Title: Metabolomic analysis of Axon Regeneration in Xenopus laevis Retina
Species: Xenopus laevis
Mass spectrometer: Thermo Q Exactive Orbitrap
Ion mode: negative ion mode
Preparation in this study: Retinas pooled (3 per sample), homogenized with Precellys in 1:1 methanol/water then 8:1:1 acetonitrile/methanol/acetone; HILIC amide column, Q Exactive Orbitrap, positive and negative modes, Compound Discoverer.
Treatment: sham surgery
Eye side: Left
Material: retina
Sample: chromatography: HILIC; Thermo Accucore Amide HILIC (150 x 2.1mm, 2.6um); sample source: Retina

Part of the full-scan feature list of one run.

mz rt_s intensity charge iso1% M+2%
186.8635 113 5.3e3 - - -
138.0045 113 5.2e3 - - -
102.9555 113 4.2e3 - - -
197.8123 113 4.1e3 - - -
174.8642 113 3.6e3 - - -
362.1015 113 3.1e3 - - -
325.8332 113 2.9e3 - - -
258.8191 113 2.7e3 - - -
408.1793 113 2.3e3 - - -
179.8410 113 2.0e3 - - -
315.8043 113 2.0e3 - - -
124.9539 113 1.4e3 - - -
329.6573 114 7.1e3 - - -
331.6553 114 6.6e3 - - -
124.9232 114 6.4e3 - - -
126.9212 114 5.5e3 - - -
333.6529 114 3.1e3 - - -
82.9706 115 4.0e4 - - -
82.9528 115 8.1e3 - - -
135.0037 115 5.7e3 - - -
194.9237 115 2.8e3 - - -
136.8609 116 3.6e4 - - -
196.8108 116 1.4e4 - - -
135.9699 116 9.9e3 - - -
305.9633 116 8.2e3 - - -
167.8359 116 6.5e3 - - -
159.8443 116 4.3e3 - - -
182.8096 116 3.5e3 - - -
92.9268 116 1.8e3 - - -
227.7934 117 4.6e3 - - -
91.0116 118 2.3e3 - - -
87.7094 118 2.2e3 - - -
137.0082 120 3.8e4 - - -
248.9605 120 2.7e4 - - -
208.7860 120 2.6e4 - - -
182.8098 120 1.9e4 - - -
201.8211 120 1.5e4 - - -
235.9259 120 1.5e4 - - -
159.8685 120 9.3e3 - - -
196.9465 120 8.8e3 - - -
238.9315 120 4.2e3 - - -
169.8344 120 1.6e3 - - -
789.4037 120 1.5e3 - - -
306.9193 120 1.4e3 - - -
144.9908 121 1.4e4 - - -
142.8956 121 1.3e4 - - -
78.9175 121 9.8e3 - - -
177.8648 121 5.3e3 - - -
100.9038 121 3.1e3 - - -
87.7106 121 2.4e3 - - -
181.8601 121 2.2e3 - - -
278.7116 122 2.0e3 - - -
247.8902 122 1.5e3 - - -
220.7665 124 3.5e4 - - -
201.8211 124 1.6e4 - - -
82.9528 125 1.6e4 - - -
258.8295 125 3.8e3 - - -
197.8130 125 3.3e3 - - -
171.8313 125 3.3e3 - - -
249.9422 125 1.7e3 - - -
297.8801 125 1.7e3 - - -
139.0009 126 2.3e4 - - -
87.7062 126 2.0e3 - - -
266.7795 126 1.8e3 - - -
111.0188 126 1.5e3 - - -
182.8099 127 3.2e4 - - -
226.7606 127 2.6e4 - - -
138.8591 127 1.9e4 - - -
146.9377 127 1.7e4 - - -
199.8231 127 1.6e4 - - -
185.8651 127 1.5e4 - - -
235.8053 127 1.4e4 - - -
316.9480 127 1.0e4 - - -
159.8778 127 1.0e4 - - -
159.8686 127 8.8e3 - - -
311.6977 127 8.4e3 - - -
203.8193 127 8.1e3 - - -
210.7831 127 7.6e3 - - -
313.6958 127 7.2e3 - - -
248.7409 127 6.8e3 - - -
126.8799 127 6.3e3 - - -
300.0968 127 5.8e3 - - -
271.7437 127 5.6e3 - - -
260.8275 127 5.5e3 - - -
277.1307 127 5.2e3 - - -
143.8641 127 5.0e3 - - -
192.9282 127 4.8e3 - - -
253.7842 127 4.7e3 - - -
202.7957 127 4.5e3 - - -
212.8841 127 4.5e3 - - -
145.9408 127 4.5e3 - - -
329.6574 127 4.2e3 - - -
270.7512 127 3.8e3 - - -
161.8490 127 3.5e3 - - -
303.7667 127 3.1e3 - - -
268.7531 127 3.1e3 - - -
169.8487 127 3.1e3 - - -
277.7580 127 3.0e3 - - -
168.8748 127 2.9e3 - - -
333.6529 127 2.8e3 - - -
335.8621 127 2.6e3 - - -
254.7340 127 2.6e3 - - -
144.8534 127 2.5e3 - - -
265.1481 127 2.5e3 - - -
268.7771 127 2.3e3 - - -
135.9119 127 2.3e3 - - -
291.7001 127 2.2e3 - - -
87.7064 127 2.2e3 - - -
520.9102 127 1.8e3 - - -
227.8942 127 1.8e3 - - -
121.9120 127 1.7e3 - - -
318.0872 127 1.7e3 - - -
231.0708 127 1.4e3 - - -
287.7054 128 4.1e4 - - -
124.9233 128 3.6e4 - - -
255.8221 128 3.6e4 - - -
136.8609 128 3.5e4 - - -
126.9212 128 3.5e4 - - -
257.8192 128 3.3e4 - - -
254.0122 128 3.2e4 1 14 -
180.8990 128 3.0e4 - - -
252.0142 128 3.0e4 - - -
128.9585 128 2.9e4 - - -
201.8211 128 2.7e4 - - -
421.2269 128 2.5e4 1 19 -
248.9604 128 2.5e4 - - -
158.8458 128 2.4e4 - - -
191.8545 128 2.3e4 - - -
283.7099 128 2.2e4 - - -
78.9176 128 2.2e4 - - -
289.7029 128 1.9e4 - - -
142.8957 128 1.9e4 - - -
68.9944 128 1.7e4 - - -
129.9747 128 1.7e4 - - -
172.8671 128 1.7e4 - - -
209.8333 128 1.5e4 - - -
250.7388 128 1.4e4 - - -
237.7649 128 1.3e4 - - -
231.9314 128 1.2e4 - - -
166.8324 128 1.2e4 - - -
164.0040 128 1.1e4 - - -
186.1030 128 1.1e4 - - -
190.9999 128 1.0e4 - - -
259.8162 128 9.7e3 - - -
264.9346 128 8.0e3 - - -
196.9465 128 7.1e3 - - -
252.7366 128 7.1e3 - - -
251.7868 128 7.0e3 - - -
332.9221 128 6.5e3 - - -
384.9356 128 6.3e3 - - -
299.7717 128 5.6e3 - - -
301.7695 128 5.6e3 - - -
188.8435 128 5.5e3 - - -
169.8732 128 5.4e3 - - -
325.1845 128 5.1e3 - - -
249.7891 128 5.1e3 - - -
351.9107 128 5.0e3 - - -
119.9459 128 4.9e3 - - -
247.7494 128 4.9e3 - - -
331.6553 128 4.4e3 - - -
188.9325 128 4.4e3 - - -
249.0993 128 4.3e3 - - -
152.9246 128 4.1e3 - - -
214.8200 128 4.0e3 - - -
452.9231 128 3.7e3 - - -
117.0182 128 3.7e3 - - -
170.9434 128 3.6e3 - - -
194.0123 128 3.4e3 - - -
265.8511 128 3.3e3 - - -
309.6997 128 3.3e3 - - -
315.6937 128 3.2e3 - - -
216.8178 128 3.2e3 - - -
264.7644 128 3.1e3 - - -
353.9085 128 3.0e3 - - -
229.8150 128 3.0e3 - - -
203.8439 128 3.0e3 - - -
238.8580 128 3.0e3 - - -
186.8455 128 2.9e3 - - -
228.0511 128 2.7e3 - - -
195.8056 128 2.6e3 - - -
110.9326 128 2.6e3 - - -
163.8461 128 2.5e3 - - -
262.7667 128 2.5e3 - - -
275.7601 128 2.3e3 - - -
339.2001 128 2.3e3 - - -
267.9530 128 2.1e3 - - -
87.7106 128 1.9e3 - - -
279.7560 128 1.8e3 - - -
260.1405 128 1.7e3 - - -
266.7617 128 1.7e3 - - -
102.9008 128 1.5e3 - - -
270.7745 128 1.4e3 - - -
144.8939 129 8.1e3 - - -
98.9056 129 4.8e3 - - -
187.8936 129 3.8e3 - - -
154.9227 129 2.1e3 - - -
197.9226 129 1.7e3 - - -
87.7103 129 1.6e3 - - -
171.8306 130 1.8e3 - - -
87.7096 135 1.5e3 - - -
